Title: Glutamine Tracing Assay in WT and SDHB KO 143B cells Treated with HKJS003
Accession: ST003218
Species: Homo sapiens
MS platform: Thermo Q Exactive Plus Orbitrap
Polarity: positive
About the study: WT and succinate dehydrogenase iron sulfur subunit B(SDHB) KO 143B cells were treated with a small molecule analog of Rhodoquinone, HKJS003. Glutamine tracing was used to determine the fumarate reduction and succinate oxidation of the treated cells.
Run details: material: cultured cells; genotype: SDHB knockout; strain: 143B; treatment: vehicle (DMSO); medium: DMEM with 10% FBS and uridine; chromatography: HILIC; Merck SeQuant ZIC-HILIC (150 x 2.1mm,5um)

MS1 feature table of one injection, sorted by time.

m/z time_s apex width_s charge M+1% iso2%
141.066 592 3.5e4 14 - - -
97.085 592 3.2e4 19 - - -
276.155 594 2.0e5 14 - - -
627.949 594 1.7e5 13 1 39 34
725.925 594 9.2e4 13 - - -
139.053 594 6.9e4 36 - - -
260.197 594 5.1e4 13 - - -
89.068 594 4.0e4 16 - - -
120.091 594 3.7e4 54 - - -
158.137 594 3.7e4 9 - - -
241.216 594 3.3e4 73 - - -
84.064 594 2.9e4 22 - - -
308.100 594 2.7e4 12 - - -
511.991 595 3.1e5 13 1 20 -
553.061 595 1.5e5 17 - - -
97.029 595 1.1e5 12 - - -
573.991 595 7.5e4 13 - - -
567.970 595 6.3e4 16 - - -
94.046 595 5.5e4 19 - - -
185.117 595 4.4e4 45 - - -
172.146 595 3.9e4 24 - - -
213.094 595 3.7e4 20 - - -
236.164 595 3.7e4 13 - - -
734.061 595 3.5e4 7 - - -
183.102 595 2.7e4 9 - - -
529.970 596 5.3e5 14 1 32 28
570.999 596 3.5e5 13 1 31 28
532.963 596 1.1e5 12 1 54 -
190.050 596 5.2e4 26 - - -
546.999 596 5.1e4 12 - - -
123.075 596 3.6e4 42 - - -
139.098 596 3.0e4 30 - - -
149.096 596 2.6e4 10 - - -
88.040 598 2.2e5 13 - - -
187.013 598 1.7e5 12 - - -
567.063 598 1.4e5 14 - - -
207.998 598 1.1e5 14 - - -
137.059 598 6.6e4 38 - - -
89.037 598 5.1e4 7 - - -
137.065 598 4.8e4 75 - - -
280.162 598 4.4e4 25 - - -
216.159 598 3.8e4 16 - - -
135.081 598 3.8e4 55 - - -
97.029 599 1.9e5 10 - - -
119.086 599 6.6e4 51 - - -
105.063 599 5.4e4 104 - - -
502.986 599 4.5e4 9 - - -
274.972 599 4.5e4 9 - - -
111.044 599 4.4e4 13 - - -
123.117 599 3.2e4 22 - - -
760.585 599 2.6e4 13 - - -
612.120 601 2.6e5 14 1 26 -
346.126 601 5.2e4 12 - - -
760.221 601 4.6e4 32 - - -
307.033 601 4.4e4 9 - - -
121.101 601 4.3e4 43 - - -
292.982 601 4.2e4 9 - - -
174.112 601 3.0e4 22 - - -
114.067 602 4.4e5 151 - - -
589.045 602 3.2e5 14 1 22 -
205.155 602 1.8e5 19 - - -
176.038 602 1.3e5 13 - - -
450.067 602 1.1e5 14 - - -
267.107 602 9.4e4 43 - - -
611.026 602 7.7e4 13 - - -
195.080 602 7.1e4 13 - - -
113.060 602 4.1e4 10 - - -
197.154 602 3.0e4 20 - - -
200.165 602 2.7e4 9 - - -
426.991 604 1.3e5 13 - - -
134.045 604 7.2e4 14 - - -
337.172 604 7.1e4 17 - - -
192.063 604 6.0e4 13 - - -
319.114 604 5.5e4 10 - - -
196.077 604 5.1e4 10 - - -
290.146 604 4.9e4 13 - - -
156.133 604 4.5e4 62 - - -
364.171 604 4.2e4 7 - - -
560.471 604 4.1e4 61 - - -
167.090 604 3.8e4 6 - - -
163.054 604 3.7e4 35 - - -
168.978 604 3.5e4 23 - - -
163.098 604 3.3e4 30 - - -
257.153 604 3.2e4 6 - - -
313.176 604 3.2e4 26 - - -
131.156 604 3.1e4 20 - - -
186.124 604 2.7e4 16 - - -
191.066 605 3.2e5 13 - - -
529.987 605 1.1e5 20 - - -
295.143 607 1.5e5 12 - - -
291.130 607 1.4e5 12 - - -
251.201 607 4.4e4 152 - - -
70.049 607 4.2e4 7 - - -
379.916 607 3.9e4 7 - - -
293.137 607 3.9e4 7 - - -
208.133 607 3.7e4 100 - - -
211.133 607 3.4e4 29 - - -
128.082 607 3.2e4 12 - - -
192.102 607 2.8e4 9 - - -
144.048 608 2.0e5 46 - - -
303.048 608 1.2e5 12 - - -
274.014 608 6.7e4 16 - - -
364.065 608 6.0e4 12 - - -
309.166 608 5.8e4 13 - - -
319.161 608 3.6e4 9 - - -
610.184 608 3.4e4 93 - - -
142.159 608 2.9e4 17 - - -
358.876 609 5.4e4 36 - - -
220.133 609 4.3e4 107 - - -
149.096 609 3.4e4 12 - - -
414.884 609 3.1e4 6 - - -
132.066 611 3.0e4 23 - - -
220.206 611 2.8e4 7 - - -
180.138 611 2.8e4 16 - - -
140.011 612 2.1e5 13 - - -
440.963 612 6.5e4 12 - - -
99.045 612 5.4e4 12 - - -
118.082 612 4.5e4 16 - - -
130.154 612 4.3e4 16 - - -
565.031 612 4.3e4 6 - - -
225.016 614 5.6e5 13 1 7 -
306.095 614 5.1e5 13 1 10 -
243.026 614 4.3e5 12 - - -
261.037 614 3.8e5 12 - - -
98.985 614 3.7e5 12 - - -
207.005 614 2.6e5 12 - - -
278.064 614 2.3e5 12 - - -
432.112 614 2.1e5 13 - - -
109.029 614 1.0e5 13 - - -
333.058 614 9.7e4 17 - - -
355.173 614 9.1e4 12 - - -
744.083 614 8.0e4 13 - - -
428.093 614 6.7e4 13 - - -
138.103 614 3.4e4 16 - - -
139.075 614 3.4e4 32 - - -
466.085 614 3.2e4 6 - - -
433.109 615 1.5e5 13 - - -
311.112 615 9.7e4 10 - - -
356.169 615 7.1e4 10 - - -
521.067 615 6.5e4 9 - - -
298.993 615 6.3e4 13 - - -
618.073 615 6.3e4 28 - - -
137.107 615 3.9e4 73 - - -
87.100 615 3.5e4 74 - - -
152.082 615 3.3e4 26 - - -
284.053 615 3.3e4 10 - - -
107.086 615 3.1e4 13 - - -
320.975 615 2.8e4 9 - - -
155.107 615 2.7e4 15 - - -
279.101 615 2.6e4 15 - - -
122.072 617 5.3e5 49 - - -
148.061 617 3.8e5 15 - - -
427.095 617 3.3e5 13 - - -
266.115 617 2.0e5 49 - - -
310.115 617 1.4e5 12 - - -
305.001 617 1.4e5 15 - - -
449.077 617 6.9e4 13 - - -
706.225 617 5.9e4 19 - - -
488.032 617 4.4e4 10 - - -
304.025 617 4.2e4 6 - - -
132.077 617 3.9e4 12 - - -
188.129 617 3.8e4 17 - - -
454.094 617 3.7e4 7 - - -
101.060 617 3.2e4 26 - - -
172.147 617 2.7e4 13 - - -
175.144 618 2.6e5 15 - - -
327.080 618 1.4e5 13 - - -
402.978 618 7.8e4 16 - - -
483.015 618 4.8e4 12 - - -
430.105 618 4.4e4 6 - - -
157.097 618 3.5e4 22 - - -
141.091 618 3.3e4 29 - - -
139.988 618 3.2e4 20 - - -
282.120 618 2.9e4 6 - - -
288.134 620 3.6e5 12 - - -
289.131 620 2.5e5 10 - - -
277.103 620 1.1e5 12 - - -
284.114 620 9.8e4 12 - - -
617.948 620 8.3e4 22 - - -
286.127 620 7.5e4 10 - - -
70.049 620 3.3e4 65 - - -
75.103 620 3.1e4 32 - - -
283.117 621 1.7e5 12 - - -
706.369 621 5.2e4 12 - - -
245.057 621 4.2e4 23 - - -
206.190 621 4.1e4 184 - - -
281.939 621 3.9e4 22 - - -
333.300 621 3.6e4 28 - - -
160.133 621 3.0e4 32 - - -
183.102 621 3.0e4 10 - - -
398.169 623 1.2e5 28 - - -
405.022 623 7.5e4 13 - - -
236.957 623 4.7e4 41 - - -
287.124 623 4.6e4 9 - - -
176.148 623 3.7e4 9 - - -
399.161 623 3.5e4 23 - - -
192.175 623 3.3e4 19 - - -
174.113 623 2.7e4 12 - - -
188.176 624 1.2e5 48 - - -
298.097 624 9.9e4 26 - - -
